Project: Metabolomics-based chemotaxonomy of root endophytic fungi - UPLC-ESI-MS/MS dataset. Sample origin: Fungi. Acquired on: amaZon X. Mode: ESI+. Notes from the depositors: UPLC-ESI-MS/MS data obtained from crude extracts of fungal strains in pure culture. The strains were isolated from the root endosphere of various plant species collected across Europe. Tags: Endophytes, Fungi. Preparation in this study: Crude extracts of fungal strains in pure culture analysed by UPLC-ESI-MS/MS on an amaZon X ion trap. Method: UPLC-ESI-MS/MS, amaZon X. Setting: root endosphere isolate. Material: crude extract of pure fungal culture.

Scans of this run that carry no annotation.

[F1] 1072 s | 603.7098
++++ (> 70 %): 265.1930 / 585.3755. +++ (30–70 %): 247.2214 / 339.1731 / 584.3240 / 587.3517 / 599.1732. ++ (10–30 %): 266.1707 / 274.1591 / 277.1791 / 323.3186 / 375.1743 / 386.3196 / 447.5202 / 502.2418 / 523.1388 / 529.4855 / 557.1279 / 559.6130 / 562.6788 / 569.8035 / 581.9958 / 582.4649 / 582.7515 / 585.6778 / 586.4214 / 593.2382 / 596.9591.

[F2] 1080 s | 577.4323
++++ (> 70 %): 575.4389. +++ (30–70 %): 280.2001 / 313.2299 / 324.2245 / 326.3117 / 559.2990 / 560.3221. ++ (10–30 %): 165.1780 / 239.1298 / 248.2941 / 265.1937 / 393.1515 / 429.1521 / 448.4192 / 496.3566 / 497.2449 / 497.7299 / 507.6850 / 518.2704 / 530.9269 / 533.2593 / 538.0231 / 558.3451 / 560.5735 / 561.0568 / 561.4828 / 566.5545 / 568.6173.

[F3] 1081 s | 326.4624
++++ (> 70 %): 186.2322. ++ (10–30 %): 187.1907 / 250.8374 / 324.3978. + (≤ 10 %): 184.1758 / 199.0218 / 226.2219 / 266.2397 / 280.0530 / 280.2437 / 288.8969 / 302.1171 / 304.1440 / 307.0893 / 313.2417 / 314.1166 / 322.7016.

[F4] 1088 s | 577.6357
++++ (> 70 %): 324.3166 / 559.1860 / 560.2288 / 576.0236. +++ (30–70 %): 283.3030 / 311.1675 / 321.2549 / 326.1857 / 413.3968 / 463.2410 / 519.2448 / 554.1090 / 557.2441 / 560.4387 / 567.2358. ++ (10–30 %): 247.2687 / 266.2528 / 308.9595 / 313.3359 / 441.0536 / 473.3362 / 479.3031 / 495.5247 / 502.1156 / 535.3967 / 535.8892 / 561.8080 / 568.8538.

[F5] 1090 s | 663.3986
++++ (> 70 %): 551.3025 / 607.3153. +++ (30–70 %): 336.1396 / 495.2557 / 549.2423 / 552.2666 / 608.2576. ++ (10–30 %): 449.1195 / 496.2133 / 543.3008 / 550.2585. + (≤ 10 %): 395.3193 / 450.2125 / 554.2722 / 584.1675 / 614.2093 / 615.4367 / 618.3666 / 620.3837 / 621.3213 / 629.3019 / 635.7191 / 639.8984 / 642.0835 / 642.3840 / 643.5349 / 644.6611 / 645.2630.

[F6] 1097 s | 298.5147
++++ (> 70 %): 279.2802. +++ (30–70 %): 145.8346 / 179.8110 / 199.8971 / 243.1468 / 272.2406 / 273.7104 / 274.9692 / 280.0565 / 280.2043 / 281.2090. ++ (10–30 %): 138.9459 / 152.0373 / 158.8970 / 180.2291 / 180.9900 / 186.2093 / 197.0526 / 197.8654 / 220.1781 / 226.8338 / 238.8663 / 239.0889 / 252.1158 / 253.0845 / 269.1469 / 275.2138 / 275.7805.

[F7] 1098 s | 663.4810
++++ (> 70 %): 543.3532. +++ (30–70 %): 551.2811 / 607.3392. ++ (10–30 %): 336.1629 / 544.3412 / 549.2548 / 552.2321. + (≤ 10 %): 449.2026 / 495.1692 / 496.2360 / 497.2322 / 540.3035 / 580.2137 / 608.3092 / 608.9292 / 636.2104 / 645.1113 / 645.2974 / 655.1157.

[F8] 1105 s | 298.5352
++++ (> 70 %): 273.7481 / 279.9189. +++ (30–70 %): 168.9594 / 199.9351 / 207.1157 / 223.1948 / 268.8110 / 277.7718 / 279.1293 / 285.2405. ++ (10–30 %): 114.1156 / 115.0598 / 158.0584 / 175.9594 / 180.0434 / 186.9901 / 197.9546 / 204.8970 / 209.9594 / 218.2017 / 237.1784 / 252.0530 / 253.1682 / 261.2406 / 262.1468 / 275.8810 / 281.1475 / 294.0219.

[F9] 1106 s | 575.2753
++++ (> 70 %): 455.2937. ++ (10–30 %): 456.3283 / 495.3321 / 513.6816 / 527.7223. + (≤ 10 %): 239.0042 / 411.2753 / 487.1634 / 493.9939 / 496.2518 / 528.0323 / 528.2982 / 533.4338 / 533.8317 / 534.7540 / 546.3017 / 556.3755.

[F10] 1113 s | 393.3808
++++ (> 70 %): 268.0815. +++ (30–70 %): 267.0978 / 376.3033. ++ (10–30 %): 211.0171 / 250.9486 / 251.2179 / 252.9919 / 269.0573 / 269.2484 / 280.0264 / 281.2365 / 304.9931 / 323.0231 / 324.0695 / 335.2646 / 351.1155 / 359.1468 / 375.1736 / 375.9468 / 383.7192 / 390.9688. + (≤ 10 %): 170.9282 / 310.9088 / 333.9972 / 359.9907 / 365.7895 / 371.9926 / 377.2374.

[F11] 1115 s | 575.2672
++++ (> 70 %): 455.3629. ++ (10–30 %): 456.2928 / 495.3062 / 513.6727 / 514.6555 / 527.6556. + (≤ 10 %): 251.0847 / 265.0732 / 322.0549 / 471.3538 / 505.6971 / 509.2943 / 514.8205 / 515.7339 / 527.8442 / 529.2350 / 533.6411 / 534.9592 / 535.8776 / 537.8368 / 547.3011 / 548.6920 / 550.7512 / 552.7037 / 553.7725 / 556.8246 / 557.4291 / 565.7539.

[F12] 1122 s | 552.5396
++++ (> 70 %): 361.8800. +++ (30–70 %): 493.1839. ++ (10–30 %): 359.8976 / 362.9084 / 455.0417 / 473.3083 / 489.6779 / 490.2358 / 490.5573 / 491.1576 / 491.3571 / 491.7685 / 491.9826 / 492.3206 / 492.7309 / 493.3325 / 494.2030 / 494.7401 / 495.4236 / 522.1552 / 523.3567 / 523.5851 / 525.0077 / 534.2866. + (≤ 10 %): 280.2508 / 489.1013 / 520.5989 / 530.5471.

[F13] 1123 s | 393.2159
++++ (> 70 %): 268.1396. +++ (30–70 %): 267.1164 / 269.1172 / 335.1647. ++ (10–30 %): 134.0744 / 148.9550 / 167.0021 / 251.1617 / 265.1108 / 266.1371 / 279.1614 / 279.9419 / 281.1001 / 322.2241 / 346.0478 / 373.2729 / 376.2867 / 377.1295. + (≤ 10 %): 159.1453 / 211.9601 / 227.0997 / 239.0168 / 357.2093 / 363.3537 / 379.8969 / 380.2432 / 391.1789 / 391.4294.

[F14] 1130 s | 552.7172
++++ (> 70 %): 361.8406. +++ (30–70 %): 492.2226 / 492.8149 / 523.1625. ++ (10–30 %): 336.9289 / 359.8345 / 362.8796 / 490.4415 / 490.9240 / 491.4818 / 491.7467 / 492.4668 / 493.9703 / 494.2556 / 495.1652 / 496.2652 / 497.0168 / 522.1127 / 523.5405 / 534.1742. + (≤ 10 %): 455.2342 / 479.1751 / 491.0978 / 493.5173 / 501.3428 / 522.5674 / 523.9833 / 533.5137.

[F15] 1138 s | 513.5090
++++ (> 70 %): 494.6880. +++ (30–70 %): 473.0269 / 485.6697 / 486.0402 / 487.5287 / 488.4337 / 488.7608 / 490.6791 / 491.4320 / 492.3228 / 492.9461 / 494.1647 / 495.0100 / 496.8809 / 503.5492 / 504.4888 / 504.7617 / 505.0673 / 507.1250 / 507.3446 / 507.7810 / 509.1588. ++ (10–30 %): 445.2719 / 488.0458 / 491.7856 / 506.6516 / 510.9831 / 511.7942.

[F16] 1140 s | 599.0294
++++ (> 70 %): 537.1652 / 541.4003 / 546.0233 / 552.9238 / 566.3344. +++ (30–70 %): 423.8968 / 460.7719 / 483.8119 / 501.8193 / 510.0220 / 538.7759 / 547.0845 / 551.9368 / 552.4849 / 553.7382 / 554.2927 / 555.2439 / 558.1504 / 559.9281 / 562.0750 / 570.2427 / 576.3458 / 579.0843 / 579.9855 / 580.3024 / 580.5883 / 581.7313 / 597.2720.

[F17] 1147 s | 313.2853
++++ (> 70 %): 113.0260 / 201.1158. +++ (30–70 %): 103.0844 / 108.9902 / 131.0844 / 137.1028 / 187.1465 / 210.8984 / 215.1469 / 239.1770 / 241.9598 / 256.1154 / 258.2091 / 271.2094. ++ (10–30 %): 125.1467 / 136.0847 / 176.2090 / 203.1468 / 204.8342 / 219.1138 / 244.0207 / 248.9597 / 257.1464 / 267.2093 / 272.9617 / 284.7719 / 285.0571 / 296.2534.

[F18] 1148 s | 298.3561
++++ (> 70 %): 180.0389 / 279.1468 / 279.9651. +++ (30–70 %): 187.1506 / 220.0839 / 237.0346 / 238.9002 / 242.0845 / 253.0218 / 281.2590 / 282.0532 / 285.2251. ++ (10–30 %): 166.9908 / 171.9272 / 177.2096 / 186.9287 / 199.0214 / 223.2094 / 239.2495 / 247.2096 / 256.3024 / 257.1466 / 269.2120 / 275.8640 / 281.0213. + (≤ 10 %): 108.9228 / 181.0514 / 255.1143.

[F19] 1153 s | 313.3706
++++ (> 70 %): 151.0419 / 191.0844 / 201.0713. +++ (30–70 %): 109.1210 / 111.1150 / 123.1299 / 125.0554 / 207.0218 / 225.0218 / 229.1154 / 231.1196 / 257.1320 / 291.9908 / 293.9037 / 294.1823 / 295.1468. ++ (10–30 %): 137.1161 / 172.8947 / 203.1157 / 239.0219 / 241.1764 / 243.0826 / 256.0832 / 266.1459 / 277.2402 / 285.8339 / 290.8343 / 293.0838.

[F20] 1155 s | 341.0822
++++ (> 70 %): 147.0841 / 215.1101 / 285.1468. +++ (30–70 %): 117.1107 / 121.0528 / 123.0938 / 150.9949 / 167.9905 / 196.1155 / 203.2092 / 217.2056 / 229.1782 / 253.0215 / 257.0529 / 265.1297 / 268.1154 / 275.3032 / 281.2711 / 293.3032 / 296.1783 / 299.0219 / 313.1155 / 321.2935 / 322.0923. ++ (10–30 %): 103.1040 / 181.0219 / 242.8657 / 312.0842.

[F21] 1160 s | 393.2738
++++ (> 70 %): 268.0955. +++ (30–70 %): 269.1369. ++ (10–30 %): 156.9563 / 171.0529 / 173.0815 / 185.1467 / 208.9910 / 253.1158 / 267.1938 / 291.1161 / 292.2648 / 312.8970 / 331.2590 / 351.1168 / 353.1782 / 372.8969 / 377.0806. + (≤ 10 %): 166.9693 / 199.1479 / 221.0218 / 309.1808 / 321.1155 / 324.0219 / 335.1539 / 365.0557 / 366.3723 / 367.3342 / 370.8973.
